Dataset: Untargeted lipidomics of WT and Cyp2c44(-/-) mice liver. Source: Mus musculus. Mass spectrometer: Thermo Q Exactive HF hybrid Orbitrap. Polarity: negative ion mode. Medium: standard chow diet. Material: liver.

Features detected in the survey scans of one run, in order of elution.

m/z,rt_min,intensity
483.406,6.46,9.7e5
858.477,6.46,8.3e5
987.642,6.46,6.5e5
784.478,6.46,6.2e5
283.264,6.46,5.3e5
309.174,6.46,4.0e5
533.422,6.46,3.7e5
399.167,6.46,2.8e5
640.487,6.46,2.7e5
385.187,6.46,2.7e5
590.346,6.46,2.5e5
677.500,6.46,2.4e5
439.308,6.47,1.3e6
321.244,6.47,1.1e6
449.275,6.47,1.0e6
265.148,6.47,9.8e5
457.318,6.47,8.7e5
513.417,6.47,8.6e5
459.298,6.47,8.2e5
594.482,6.47,6.1e5
709.526,6.47,4.2e5
983.609,6.47,3.8e5
343.177,6.47,3.5e5
289.093,6.47,3.4e5
982.522,6.47,3.3e5
327.109,6.47,3.3e5
564.271,6.47,3.2e5
301.094,6.47,3.1e5
535.402,6.47,2.0e5
692.415,6.49,1.4e6
881.498,6.49,1.2e6
624.389,6.49,1.1e6
808.478,6.49,7.6e5
466.167,6.49,4.8e5
860.492,6.49,4.7e5
679.515,6.49,4.4e5
842.482,6.49,2.8e5
443.230,6.49,2.6e5
345.120,6.49,2.6e5
674.404,6.49,2.6e5
297.154,6.49,2.5e5
353.200,6.49,2.4e5
297.099,6.49,2.3e5
658.391,6.51,1.3e6
810.493,6.51,1.1e6
400.253,6.51,1.1e6
494.325,6.51,1.0e6
368.263,6.51,9.9e5
487.328,6.51,9.1e5
329.161,6.51,7.5e5
501.308,6.51,7.4e5
475.292,6.51,7.3e5
377.273,6.51,7.1e5
403.198,6.51,6.8e5
884.493,6.51,6.7e5
419.194,6.51,6.7e5
918.499,6.51,6.4e5
387.203,6.51,6.1e5
389.183,6.51,6.0e5
311.169,6.51,5.4e5
441.286,6.51,5.3e5
527.323,6.51,5.2e5
373.151,6.51,4.8e5
347.135,6.51,4.5e5
343.140,6.51,4.5e5
387.167,6.51,4.2e5
461.240,6.51,4.2e5
417.213,6.51,4.2e5
638.404,6.51,4.2e5
391.162,6.51,4.2e5
435.188,6.51,4.1e5
333.156,6.51,4.1e5
950.533,6.51,4.0e5
423.349,6.51,3.9e5
391.198,6.51,3.9e5
447.224,6.51,3.9e5
353.307,6.51,3.7e5
299.187,6.51,3.7e5
447.188,6.51,3.7e5
333.120,6.51,3.7e5
697.526,6.51,3.7e5
511.328,6.51,3.7e5
405.178,6.51,3.6e5
415.198,6.51,3.5e5
834.487,6.51,3.4e5
457.281,6.51,3.3e5
461.204,6.51,3.3e5
429.213,6.51,3.2e5
331.177,6.51,3.2e5
341.161,6.51,3.1e5
451.343,6.51,3.0e5
377.183,6.51,3.0e5
533.261,6.51,2.9e5
425.292,6.51,2.9e5
541.448,6.51,2.9e5
399.312,6.51,2.8e5
287.150,6.51,2.8e5
443.193,6.51,2.8e5
357.193,6.51,2.7e5
433.245,6.51,2.7e5
369.157,6.51,2.7e5
489.271,6.51,2.6e5
753.553,6.51,2.6e5
449.204,6.51,2.5e5
503.250,6.51,2.5e5
341.125,6.51,2.4e5
361.188,6.51,2.4e5
389.219,6.51,2.4e5
457.209,6.51,2.4e5
415.234,6.51,2.4e5
371.208,6.51,2.3e5
585.473,6.51,2.3e5
473.240,6.51,2.2e5
473.203,6.51,2.1e5
399.203,6.51,2.1e5
585.437,6.51,1.9e5
826.489,6.53,1.3e6
437.364,6.53,1.2e6
443.302,6.53,1.0e6
417.287,6.53,9.5e5
375.167,6.53,8.5e5
395.317,6.53,7.8e5
981.520,6.53,7.2e5
311.260,6.53,7.0e5
327.291,6.53,6.9e5
477.235,6.53,5.7e5
433.208,6.53,5.2e5
339.291,6.53,5.0e5
503.323,6.53,4.9e5
403.271,6.53,4.9e5
459.224,6.53,4.6e5
317.249,6.53,4.5e5
431.229,6.53,4.4e5
431.193,6.53,3.9e5
513.452,6.53,3.7e5
341.270,6.53,3.5e5
201.077,6.53,3.5e5
363.167,6.53,2.9e5
413.182,6.53,2.8e5
405.214,6.53,2.7e5
739.537,6.53,2.6e5
606.342,6.56,8.8e5
431.330,6.56,5.3e5
890.542,6.56,3.4e5
341.234,6.56,1.6e5
465.359,6.56,1.5e5
297.171,6.56,1.4e5
535.437,6.58,1.3e6
383.281,6.58,8.9e5
323.260,6.58,8.1e5
215.093,6.58,6.6e5
620.357,6.58,5.6e5
395.281,6.58,4.6e5
607.458,6.58,3.6e5
215.057,6.58,2.2e5
201.114,6.58,1.9e5
741.553,6.58,1.8e5
284.195,6.58,1.7e5
592.362,6.60,6.6e5
524.373,6.60,6.2e5
407.258,6.62,6.9e5
630.378,6.62,5.1e5
475.284,6.62,4.8e5
545.399,6.62,2.4e5
461.328,6.64,9.1e5
433.282,6.64,7.4e5
606.378,6.64,5.3e5
660.425,6.64,4.8e5
455.302,6.65,1.3e6
371.281,6.65,1.3e6
367.223,6.65,1.2e6
565.448,6.65,1.0e6
375.255,6.65,9.8e5
429.175,6.65,8.2e5
423.253,6.65,5.7e5
461.275,6.65,3.8e5
872.532,6.65,3.7e5
683.509,6.65,3.6e5
477.395,6.65,3.5e5
487.329,6.65,3.2e5
469.427,6.65,3.0e5
393.239,6.67,1.2e6
401.270,6.67,1.1e6
455.191,6.67,9.0e5
507.442,6.67,4.7e5
225.114,6.67,1.5e5
623.350,6.69,8.5e5
427.307,6.69,6.9e5
627.352,6.69,5.7e5
781.585,6.69,1.9e5
894.502,6.69,1.8e5
418.301,6.71,1.4e6
581.479,6.71,1.2e6
501.308,6.71,1.2e6
593.479,6.71,1.1e6
609.474,6.71,1.0e6
623.489,6.71,9.1e5
411.313,6.71,8.9e5
613.510,6.71,8.8e5
499.329,6.71,8.0e5
661.375,6.71,7.3e5
639.484,6.71,7.1e5
579.464,6.71,6.9e5
650.366,6.71,5.8e5
667.515,6.71,5.3e5
515.323,6.71,5.2e5
591.463,6.71,5.1e5
665.500,6.71,4.8e5
491.411,6.71,4.8e5
663.522,6.71,4.7e5
597.474,6.71,4.4e5
723.542,6.71,4.3e5
383.317,6.71,4.1e5
667.444,6.71,4.0e5
411.276,6.71,3.7e5
271.083,6.71,3.5e5
497.313,6.71,3.3e5
213.018,6.71,3.3e5
605.479,6.71,3.1e5
451.307,6.71,2.9e5
447.188,6.71,2.9e5
683.441,6.71,2.9e5
649.394,6.71,2.7e5
399.167,6.71,2.7e5
505.266,6.71,2.6e5
691.552,6.71,2.6e5
721.527,6.71,2.5e5
581.515,6.71,2.5e5
461.204,6.71,2.5e5
203.056,6.71,2.4e5
489.235,6.71,2.4e5
213.114,6.71,2.4e5
491.279,6.71,2.3e5
473.240,6.71,2.3e5
435.189,6.71,2.3e5
517.265,6.71,2.3e5
285.171,6.71,2.3e5
217.108,6.71,2.3e5
255.124,6.71,2.2e5
415.235,6.71,2.2e5
503.251,6.71,2.2e5
241.072,6.71,2.2e5
371.208,6.71,2.1e5
243.160,6.71,2.1e5
638.509,6.71,2.1e5
578.488,6.71,2.0e5
735.542,6.71,2.0e5
463.220,6.71,2.0e5
684.514,6.71,1.9e5
401.219,6.71,1.9e5
485.313,6.72,1.5e6
341.225,6.72,1.4e6
409.369,6.72,1.4e6
881.499,6.72,1.0e6
467.411,6.72,7.1e5
621.510,6.72,4.5e5
457.282,6.72,3.9e5
732.447,6.72,3.8e5
393.266,6.72,3.6e5
499.364,6.72,2.5e5
239.093,6.72,2.4e5
285.208,6.72,1.6e5
267.233,6.74,1.2e6
367.159,6.74,1.1e6
455.339,6.74,4.5e5
784.479,6.74,2.5e5
436.320,6.76,8.5e5
277.123,6.76,3.0e5
517.404,6.76,2.2e5
573.360,6.78,2.7e5
541.369,6.80,7.9e5
357.302,6.80,1.8e5
518.298,6.80,1.2e5
239.129,6.80,1.1e5
855.524,6.80,1.0e5
860.493,6.80,9.5e4
760.479,6.82,8.9e5
486.308,6.82,5.7e5
721.361,6.82,5.5e5
460.292,6.82,3.8e5
461.287,6.82,3.7e5
637.541,6.82,1.3e5
491.411,6.84,7.3e5
500.397,6.84,7.0e5
491.322,6.84,1.4e5
931.520,6.88,4.3e5
510.357,6.88,3.8e5
421.370,6.90,1.1e6
327.255,6.90,9.4e5
914.542,6.90,5.2e5
439.307,6.90,4.6e5
423.313,6.90,3.2e5
858.478,6.90,2.0e5
900.564,6.90,1.6e5
665.539,6.91,1.4e6
595.494,6.91,1.2e6
419.354,6.91,1.1e6
367.286,6.91,1.0e6
521.458,6.91,7.5e5
451.380,6.91,7.3e5
850.547,6.91,7.2e5
523.473,6.91,6.9e5
405.176,6.91,6.6e5
553.484,6.91,6.5e5
555.463,6.91,6.5e5
385.297,6.91,6.4e5
653.500,6.91,5.7e5
569.479,6.91,5.3e5
681.531,6.91,5.3e5
325.276,6.91,5.2e5
653.536,6.91,5.1e5
483.443,6.91,5.0e5
667.551,6.91,4.6e5
611.489,6.91,4.4e5
639.521,6.91,4.4e5
563.467,6.91,4.3e5
525.381,6.91,4.1e5
707.547,6.91,4.1e5
447.187,6.91,3.8e5
649.506,6.91,3.8e5
737.557,6.91,3.7e5
437.364,6.91,3.7e5
445.245,6.91,3.7e5
608.498,6.91,3.6e5
351.255,6.91,3.4e5
695.547,6.91,3.4e5
635.489,6.91,3.3e5
725.557,6.91,3.3e5
723.578,6.91,3.0e5
693.532,6.91,3.0e5
459.224,6.91,2.9e5
652.524,6.91,2.6e5
683.546,6.91,2.6e5
765.590,6.91,2.4e5
489.271,6.91,2.3e5
751.574,6.91,2.2e5
619.494,6.91,2.2e5
655.514,6.91,2.1e5
727.572,6.91,2.1e5
735.579,6.91,2.0e5
749.595,6.91,2.0e5
550.457,6.91,2.0e5
493.392,6.91,2.0e5
795.600,6.91,1.8e5
711.578,6.91,1.8e5
680.519,6.91,1.6e5
372.313,6.93,1.5e6
774.494,6.93,1.4e6
415.162,6.93,1.8e5
227.129,6.93,1.5e5
223.134,6.93,1.3e5
655.400,6.95,2.6e5
507.442,6.97,1.3e6
735.376,6.97,1.1e6
505.427,6.97,1.1e6
297.244,6.97,9.0e5
397.333,6.97,5.8e5
664.456,6.99,1.5e6
477.343,6.99,1.5e6
403.271,6.99,1.0e6
610.390,6.99,9.0e5
323.260,6.99,7.3e5
890.543,6.99,7.2e5
886.509,6.99,7.1e5
625.505,6.99,6.6e5
395.281,6.99,6.0e5
679.552,6.99,5.0e5
635.452,6.99,4.1e5
431.229,6.99,3.6e5
375.203,6.99,3.1e5
353.164,6.99,3.0e5
651.556,6.99,2.8e5
922.534,6.99,2.7e5
345.120,6.99,2.3e5
443.339,6.99,2.3e5
636.529,6.99,2.2e5
638.508,6.99,2.2e5
215.129,6.99,1.8e5
627.518,6.99,1.8e5
861.571,6.99,1.8e5
327.110,6.99,1.8e5
379.286,6.99,1.7e5
882.552,7.00,8.6e5
601.389,7.00,7.5e5
934.538,7.00,4.3e5
391.162,7.00,3.3e5
874.548,7.00,3.0e5
461.204,7.00,2.3e5
535.473,7.00,2.2e5
450.336,7.02,1.2e6
820.515,7.02,9.3e5
375.167,7.02,6.5e5
852.504,7.02,5.6e5
313.276,7.02,5.4e5
339.291,7.02,3.4e5
846.514,7.02,1.8e5
511.438,7.04,1.5e6
535.437,7.04,1.1e6
622.409,7.04,1.1e6
862.510,7.04,1.0e6
